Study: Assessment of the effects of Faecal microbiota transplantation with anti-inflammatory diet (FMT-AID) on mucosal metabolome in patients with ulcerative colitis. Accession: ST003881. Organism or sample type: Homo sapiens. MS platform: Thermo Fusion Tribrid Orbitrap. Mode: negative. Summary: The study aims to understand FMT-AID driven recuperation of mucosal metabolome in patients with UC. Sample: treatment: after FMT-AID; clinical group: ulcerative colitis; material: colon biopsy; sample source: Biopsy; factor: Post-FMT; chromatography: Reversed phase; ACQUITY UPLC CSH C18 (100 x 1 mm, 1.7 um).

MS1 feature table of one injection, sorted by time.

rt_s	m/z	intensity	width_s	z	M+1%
566	238.0723	3.4e4	12	-	-
566	195.1027	2.9e4	14	-	-
566	297.0474	2.4e4	7	-	-
566	223.0285	2.2e4	23	-	-
567	267.1143	9.8e4	9	-	-
567	432.2975	9.4e4	7	-	-
567	223.1341	8.4e4	9	-	-
567	330.1749	5.6e4	9	-	-
567	267.1605	4.9e4	26	-	-
567	307.1552	2.4e4	9	-	-
567	526.2204	2.1e4	11	-	-
569	128.9497	2.2e5	19	-	-
569	227.0482	1.5e5	9	-	-
569	700.4383	1.0e5	9	-	-
569	672.4066	8.5e4	7	-	-
569	105.0626	8.5e4	7	-	-
569	464.2771	7.9e4	9	-	-
569	714.4537	5.0e4	7	-	-
569	375.2183	4.6e4	9	-	-
569	488.2382	3.4e4	14	-	-
569	188.9516	1.4e4	21	-	-
571	311.1863	1.5e5	11	1	19
571	191.1077	1.4e5	9	-	-
571	504.2030	1.2e5	11	1	26
571	686.4225	1.1e5	9	1	43
571	297.1200	9.8e4	7	-	-
571	215.1653	8.5e4	9	-	-
571	185.1183	4.6e4	11	-	-
571	130.9464	4.5e4	14	-	-
571	269.1399	4.4e4	23	-	-
571	331.1919	4.0e4	11	-	-
571	568.2673	3.1e4	11	-	-
571	640.4013	2.9e4	7	-	-
571	355.1957	1.4e4	14	-	-
573	207.1391	2.3e5	7	-	-
573	315.1817	8.6e4	7	-	-
573	115.9228	3.6e4	47	-	-
573	130.9469	3.5e4	16	-	-
573	100.9350	3.2e4	23	-	-
573	163.0763	3.1e4	12	-	-
